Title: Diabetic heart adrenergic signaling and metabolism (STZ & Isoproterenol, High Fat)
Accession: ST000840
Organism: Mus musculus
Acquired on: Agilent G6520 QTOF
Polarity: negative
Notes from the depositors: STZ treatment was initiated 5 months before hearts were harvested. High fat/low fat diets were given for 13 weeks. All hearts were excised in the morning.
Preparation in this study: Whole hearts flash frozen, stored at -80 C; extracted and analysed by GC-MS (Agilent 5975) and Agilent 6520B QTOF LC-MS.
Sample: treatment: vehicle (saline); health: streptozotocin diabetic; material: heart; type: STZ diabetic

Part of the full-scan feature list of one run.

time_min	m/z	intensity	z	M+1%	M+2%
2.52	493.198	1.6e3	-	-	-
2.52	521.228	1.6e3	-	-	-
2.52	817.613	8.2e2	-	-	-
2.53	263.036	1.8e3	-	-	-
2.53	794.930	1.0e3	-	-	-
2.53	944.914	9.3e2	-	-	-
2.55	793.535	3.9e3	-	-	-
2.55	868.546	9.3e2	-	-	-
2.57	187.127	1.8e3	-	-	-
2.57	289.053	1.4e3	-	-	-
2.57	132.996	1.1e3	-	-	-
2.57	657.557	1.1e3	-	-	-
2.58	505.179	1.0e3	-	-	-
2.58	136.930	8.8e2	-	-	-
2.58	122.965	7.9e2	-	-	-
2.60	172.952	2.6e3	-	-	-
2.60	116.958	1.1e3	-	-	-
2.62	519.103	1.1e3	-	-	-
2.63	265.033	9.3e2	-	-	-
2.63	325.016	8.2e2	-	-	-
2.65	849.480	2.2e3	-	-	-
2.65	287.154	1.8e3	-	-	-
2.65	851.480	9.9e2	-	-	-
2.65	776.538	8.4e2	-	-	-
2.67	213.120	1.9e3	-	-	-
2.68	141.012	1.5e3	-	-	-
2.68	159.097	1.3e3	-	-	-
2.68	258.915	1.2e3	-	-	-
2.68	208.065	1.1e3	-	-	-
2.70	112.047	2.9e3	-	-	-
2.70	154.941	1.8e3	-	-	-
2.70	411.100	9.8e2	-	-	-
2.70	444.124	8.3e2	-	-	-
2.72	302.057	2.6e3	-	-	-
2.73	848.477	4.3e3	-	-	-
2.73	850.476	2.0e3	-	-	-
2.73	289.056	1.4e3	1	30	-
2.73	283.101	1.2e3	-	-	-
2.73	304.052	9.9e2	-	-	-
2.73	301.012	9.5e2	-	-	-
2.75	514.281	1.2e3	1	45	-
2.75	258.912	1.1e3	-	-	-
2.75	322.983	8.7e2	-	-	-
2.77	282.031	1.4e3	-	-	-
2.77	247.040	8.5e2	-	-	-
2.77	864.476	8.3e2	-	-	-
2.78	168.054	2.4e3	-	-	-
2.78	289.131	1.9e3	-	-	-
2.78	578.305	9.5e2	-	-	-
2.80	110.022	1.3e3	-	-	-
2.80	265.112	9.1e2	-	-	-
2.82	465.128	9.1e2	-	-	-
2.82	266.085	8.8e2	-	-	-
2.83	200.050	9.3e2	-	-	-
2.83	116.957	9.1e2	-	-	-
2.83	614.509	8.9e2	1	62	-
2.85	582.353	2.3e3	1	46	-
2.85	233.069	9.7e2	-	-	-
2.87	640.180	2.4e3	-	-	-
2.87	642.179	1.8e3	-	-	-
2.87	552.294	1.1e3	1	46	-
2.87	304.054	1.0e3	-	-	-
2.87	658.160	8.4e2	-	-	-
2.88	600.208	2.6e3	-	-	-
2.88	146.023	1.0e3	-	-	-
2.90	599.215	2.7e3	-	-	-
2.90	406.147	2.7e3	-	-	-
2.90	606.266	2.2e3	-	-	-
2.90	236.022	9.4e2	-	-	-
2.90	309.210	8.2e2	-	-	-
2.92	598.197	3.4e3	-	-	-
2.92	528.290	3.1e3	1	24	-
2.92	329.238	1.8e3	-	-	-
2.92	214.042	1.4e3	-	-	-
2.92	326.096	1.3e3	-	-	-
2.92	604.208	1.3e3	1	41	-
2.92	1087.495	1.1e3	1	54	-
2.92	586.238	1.1e3	-	-	-
2.92	817.617	9.5e2	-	-	-
2.93	578.238	2.4e3	-	-	-
2.93	1047.528	1.6e3	1	60	-
2.93	326.100	1.5e3	-	-	-
2.93	465.117	1.3e3	-	-	-
2.93	968.471	1.0e3	1	60	-
2.93	601.209	9.3e2	-	-	-
2.93	1129.480	8.8e2	1	81	-
2.95	303.225	3.2e3	1	23	-
2.95	547.251	1.8e3	-	-	-
2.95	395.244	1.1e3	-	-	-
2.95	179.174	8.8e2	-	-	-
2.97	303.223	3.3e3	1	22	-
2.97	522.248	2.6e3	-	-	-
2.97	479.170	2.2e3	-	-	-
2.98	558.223	3.4e3	1	31	82
2.98	498.248	2.7e3	1	35	-
2.98	321.201	1.8e3	-	-	-
2.98	987.557	1.4e3	1	63	-
2.98	504.294	1.1e3	-	-	-
2.98	1023.519	9.8e2	1	66	-
2.98	351.212	9.6e2	-	-	-
3.00	1003.552	2.4e3	1	47	-
3.00	241.066	2.2e3	-	-	-
3.00	298.176	2.0e3	-	-	-
3.00	1001.539	1.9e3	1	59	-
3.00	1005.568	1.8e3	1	61	33
3.00	839.468	1.8e3	1	50	-
3.00	337.197	1.7e3	-	-	-
3.00	886.536	1.5e3	1	65	-
3.00	265.107	1.1e3	-	-	-
3.00	646.594	9.9e2	-	-	-
3.02	534.225	2.5e3	1	30	-
3.02	307.187	2.0e3	-	-	-
3.02	177.159	2.0e3	-	-	-
3.02	381.232	1.8e3	-	-	-
3.02	337.194	1.6e3	-	-	-
3.02	977.538	1.5e3	1	62	-
3.02	961.552	1.4e3	1	50	-
3.02	248.966	1.3e3	-	-	-
3.02	140.011	1.2e3	-	-	-
3.02	979.556	1.0e3	-	-	-
3.02	439.273	9.0e2	-	-	-
3.03	520.244	1.9e3	-	-	-
3.03	816.487	1.2e3	-	-	-
3.03	282.035	1.1e3	-	-	-
3.03	888.521	1.1e3	1	71	40
3.03	483.295	9.1e2	-	-	-
3.03	999.518	8.8e2	-	-	-
3.03	475.256	8.1e2	-	-	-
3.05	196.032	3.4e3	-	-	-
3.05	450.282	3.2e3	1	34	-
3.05	815.467	2.6e3	-	-	-
3.05	367.216	1.9e3	-	-	-
3.05	168.984	1.8e3	-	-	-
3.05	458.252	1.4e3	-	-	-
3.05	496.233	1.1e3	-	-	-
3.05	523.256	9.3e2	-	-	-
3.05	955.551	8.1e2	-	-	-
3.05	484.272	8.0e2	-	-	-
3.07	536.234	3.6e3	1	40	-
3.07	494.232	2.3e3	-	-	-
3.07	435.197	1.1e3	-	-	-
3.07	558.312	1.0e3	-	-	-
3.07	323.177	1.0e3	-	-	-
3.07	937.552	9.1e2	-	-	-
3.08	474.251	2.5e3	-	-	-
3.08	407.145	1.3e3	-	-	-
3.08	274.177	1.0e3	-	-	-
3.08	917.573	9.3e2	-	-	-
3.08	959.585	8.8e2	1	62	-
3.10	510.224	4.1e3	1	27	39
3.10	450.284	3.5e3	1	31	-
3.10	284.259	2.0e3	-	-	-
3.10	522.257	2.0e3	1	35	-
3.10	60.991	1.6e3	-	-	-
3.10	233.069	1.3e3	-	-	-
3.10	961.600	1.2e3	-	-	-
3.10	933.570	1.1e3	1	43	-
3.10	637.192	8.6e2	-	-	-
3.10	863.501	8.5e2	-	-	-
3.11	353.195	3.4e3	1	14	-
3.11	554.226	1.2e3	-	-	-
3.11	407.150	1.0e3	-	-	-
3.11	441.241	9.0e2	-	-	-
3.13	309.166	3.2e3	-	-	-
3.13	289.132	2.5e3	-	-	-
3.13	397.216	1.6e3	-	-	-
3.13	272.160	1.3e3	-	-	-
3.13	506.311	1.0e3	-	-	-
3.13	490.316	1.0e3	-	-	-
3.13	280.040	9.5e2	-	-	-
3.13	116.961	9.1e2	-	-	-
3.13	596.210	8.6e2	-	-	-
3.13	519.096	8.1e2	-	-	-
3.15	540.255	3.3e3	1	27	15
3.15	279.155	3.1e3	-	-	-
3.15	168.060	2.8e3	-	-	-
3.15	843.496	2.7e3	1	58	-
3.15	256.228	2.1e3	-	-	-
3.15	869.513	1.5e3	-	-	-
3.15	938.540	1.0e3	-	-	-
3.15	248.967	1.0e3	-	-	-
3.15	479.160	9.2e2	-	-	-
3.15	598.210	8.5e2	-	-	-
3.16	213.118	3.6e3	-	-	-
3.16	135.044	1.6e3	-	-	-
3.16	554.324	1.0e3	-	-	-
3.18	263.109	3.1e3	-	-	-
3.18	349.196	1.7e3	-	-	-
3.20	588.415	3.2e3	1	30	-
3.20	539.256	2.0e3	-	-	-
3.20	442.129	1.3e3	-	-	-
3.20	445.354	1.1e3	-	-	-
3.20	554.233	1.1e3	-	-	-
3.20	870.521	9.1e2	-	-	-
3.20	863.509	8.9e2	-	-	-
3.20	337.087	8.2e2	-	-	-
3.21	176.039	1.4e3	-	-	-
3.23	912.515	1.5e3	-	-	-
3.25	268.974	3.2e3	-	-	-
3.25	143.040	2.2e3	-	-	-
3.25	383.132	1.7e3	-	-	-
3.25	208.134	1.7e3	-	-	-
3.25	936.551	1.1e3	-	-	-
3.25	288.154	1.0e3	-	-	-
3.25	592.356	9.8e2	-	-	-
3.26	590.431	3.4e3	1	40	-
3.26	269.046	1.9e3	-	-	-
3.26	494.307	1.4e3	-	-	-
3.26	657.561	9.0e2	-	-	-
3.26	227.194	8.2e2	-	-	-
3.28	268.976	2.5e3	-	-	-
3.28	603.433	2.4e3	-	-	-
3.28	446.322	2.4e3	1	38	-
3.28	642.536	1.0e3	-	-	-
3.30	560.420	2.0e3	-	-	-
3.30	184.013	1.3e3	-	-	-
3.30	762.494	9.1e2	1	73	-
3.33	494.313	1.1e3	-	-	-
3.35	418.286	1.4e3	1	35	-
3.35	863.522	9.5e2	-	-	-
3.35	247.040	8.2e2	-	-	-
3.35	303.207	7.8e2	-	-	-
3.36	371.113	1.0e3	-	-	-
3.36	851.483	8.8e2	-	-	-
3.38	434.225	4.1e3	1	32	-
3.38	957.520	8.0e2	-	-	-
3.40	242.071	3.8e3	-	-	-
3.40	151.056	2.1e3	-	-	-
3.40	474.348	1.2e3	-	-	-
3.40	219.036	1.2e3	-	-	-
3.40	208.064	1.0e3	-	-	-
3.40	845.517	1.0e3	-	-	-
3.41	289.056	1.4e3	-	-	-
3.41	812.499	1.2e3	-	-	-
3.41	260.063	1.2e3	-	-	-
3.41	110.032	1.1e3	-	-	-
3.41	836.524	8.6e2	1	54	-
3.41	743.465	8.2e2	-	-	-
3.43	445.356	1.5e3	-	-	-
3.43	914.528	1.2e3	-	-	-
3.43	247.044	9.8e2	-	-	-
3.43	592.355	9.4e2	-	-	-
3.43	913.525	9.3e2	-	-	-
3.43	626.328	8.0e2	-	-	-
3.43	991.927	7.9e2	-	-	-
3.45	399.243	2.5e3	-	-	-
3.45	912.539	1.7e3	-	-	-
3.45	410.221	1.4e3	-	-	-
3.45	225.073	9.5e2	-	-	-
3.45	443.257	8.6e2	-	-	-
3.45	958.218	8.5e2	-	-	-
3.45	339.103	7.9e2	-	-	-
3.46	222.091	4.3e3	-	-	-
3.46	821.511	3.7e3	-	-	-
3.46	801.485	1.2e3	1	73	-
3.46	278.047	9.3e2	-	-	-
3.48	258.067	4.0e3	-	-	-
3.48	275.159	1.6e3	-	-	-
3.48	376.241	8.4e2	-	-	-
3.50	409.298	3.4e3	1	32	-
3.50	838.512	2.6e3	-	-	-
3.50	283.022	2.0e3	-	-	-
3.50	817.615	1.9e3	1	53	-
3.50	590.442	1.4e3	-	-	-
3.50	323.157	1.4e3	-	-	-
3.50	683.571	1.2e3	-	-	-
3.50	205.045	1.1e3	-	-	-
3.50	555.145	9.5e2	-	-	-
3.50	530.285	8.6e2	-	-	-
3.50	620.573	8.4e2	-	-	-
3.50	554.327	8.2e2	-	-	-
3.50	223.091	8.1e2	-	-	-
3.51	913.545	9.9e2	-	-	-
3.51	630.462	9.5e2	-	-	-
3.51	320.994	8.4e2	-	-	-
3.51	223.095	8.0e2	-	-	-
3.51	544.301	7.8e2	-	-	-
3.53	492.333	1.3e3	-	-	-
3.53	812.492	1.2e3	-	-	-
3.53	271.097	1.1e3	-	-	-
3.55	818.488	4.2e3	-	-	-
3.55	620.464	1.9e3	1	32	-
3.55	260.065	1.5e3	-	-	-
3.55	937.983	9.1e2	-	-	-
3.56	114.027	3.5e3	-	-	-
3.56	410.138	1.5e3	-	-	-
3.56	309.144	1.2e3	-	-	-
3.56	640.524	9.3e2	-	-	-
3.56	620.582	8.7e2	-	-	-
3.56	124.003	7.8e2	-	-	-
3.58	318.999	1.8e3	-	-	-
3.58	822.520	1.7e3	-	-	-
3.58	283.128	1.5e3	-	-	-
3.58	381.269	1.1e3	-	-	-
3.58	397.322	8.7e2	-	-	-
3.60	383.286	2.5e3	1	39	-
3.60	862.535	1.9e3	1	53	-
3.60	209.076	1.3e3	-	-	-
3.60	351.244	1.2e3	-	-	-
3.60	600.219	1.2e3	-	-	-
3.60	407.147	9.5e2	-	-	-
3.60	97.002	8.0e2	-	-	-
3.61	385.298	1.4e3	-	-	-
3.61	767.486	1.1e3	1	57	-
3.61	92.925	8.7e2	-	-	-
3.63	343.254	4.4e3	-	-	-
3.63	839.515	1.6e3	-	-	-
3.63	384.212	1.5e3	-	-	-
3.63	479.167	1.1e3	-	-	-
3.63	271.101	1.0e3	-	-	-
3.65	360.288	1.9e3	-	-	-
3.65	1121.994	8.8e2	-	-	-
3.66	863.536	1.0e3	-	-	-
3.68	361.296	1.0e3	-	-	-
3.68	368.222	8.0e2	-	-	-
3.70	387.310	8.3e2	-	-	-
3.71	175.143	2.5e3	1	19	-
3.71	733.378	1.9e3	-	-	-
3.71	121.098	1.3e3	-	-	-
3.71	344.258	1.2e3	-	-	-
3.73	95.011	2.8e3	-	-	-
3.73	249.178	1.7e3	-	-	-
3.73	219.035	1.3e3	-	-	-
3.73	153.087	1.2e3	-	-	-
3.73	851.486	9.0e2	-	-	-
3.74	135.113	2.6e3	-	-	-
3.74	243.059	1.8e3	-	-	-
3.74	161.128	1.6e3	-	-	-
3.74	986.573	1.4e3	-	-	-
3.74	125.021	1.2e3	-	-	-
3.74	359.109	1.1e3	-	-	-
3.74	443.130	1.1e3	-	-	-
3.74	388.200	1.1e3	-	-	-
3.74	313.219	8.0e2	-	-	-
3.76	409.225	4.3e3	1	35	49
3.76	229.189	4.0e3	1	19	-
3.76	367.213	3.9e3	-	-	-
3.76	349.207	1.7e3	-	-	-
3.76	395.210	1.5e3	-	-	-
3.76	312.156	8.2e2	-	-	-
3.76	195.135	8.1e2	-	-	-
3.78	193.117	1.9e3	-	-	-
3.78	219.132	1.8e3	-	-	-
3.78	256.219	1.7e3	-	-	-
3.78	734.386	1.1e3	-	-	-
3.78	539.281	1.0e3	-	-	-
3.78	147.113	1.0e3	-	-	-
3.79	677.439	2.7e3	1	68	-
3.79	860.525	2.5e3	1	60	-
3.79	401.157	1.4e3	-	-	-
3.79	775.441	1.3e3	-	-	-
3.79	212.083	1.3e3	-	-	-
3.79	149.128	1.3e3	-	-	-
3.79	313.213	1.2e3	-	-	-
3.79	735.391	1.1e3	-	-	-
3.81	334.270	3.3e3	-	-	-
3.81	319.252	1.8e3	-	-	-
3.81	679.453	1.6e3	1	64	-
3.81	257.219	1.5e3	-	-	-
3.81	987.577	7.9e2	-	-	-
3.83	1159.959	1.2e3	-	-	-
3.83	163.068	1.1e3	-	-	-
3.83	389.201	1.0e3	-	-	-
3.83	423.237	9.4e2	-	-	-
3.83	369.287	9.2e2	-	-	-
3.83	805.508	8.1e2	-	-	-
3.84	1159.785	4.1e3	1	62	27
3.84	283.104	1.7e3	-	-	-
3.84	286.257	1.3e3	-	-	-
3.84	776.507	1.1e3	-	-	-
3.84	797.504	1.1e3	-	-	-
3.84	391.273	9.8e2	-	-	-
3.84	221.147	9.1e2	-	-	-
3.84	960.624	8.7e2	-	-	-
3.84	163.143	8.2e2	-	-	-
3.86	874.538	2.9e3	-	-	-
3.86	363.311	2.7e3	-	-	-
3.86	922.471	2.7e3	1	55	82
3.86	177.160	1.7e3	-	-	-
3.86	767.506	1.3e3	1	53	-
3.86	829.526	1.1e3	-	-	-
3.86	653.438	1.1e3	-	-	-
3.88	632.476	2.5e3	1	56	-
3.88	349.266	1.9e3	-	-	-
3.88	285.086	1.6e3	-	-	-
3.88	324.289	1.4e3	-	-	-
3.88	804.514	1.2e3	-	-	-
3.88	858.508	8.7e2	-	-	-
3.89	631.456	1.6e3	-	-	-
3.89	339.303	1.6e3	-	-	-
3.89	487.313	1.4e3	-	-	-
3.89	959.621	1.4e3	-	-	-
3.89	443.131	9.9e2	-	-	-
3.89	425.055	8.5e2	-	-	-
3.91	259.236	3.9e3	1	21	-
3.91	875.540	1.7e3	-	-	-
3.91	486.302	1.5e3	-	-	-
3.91	629.441	1.4e3	-	-	-
3.91	687.395	1.1e3	-	-	-
3.91	271.104	1.0e3	-	-	-
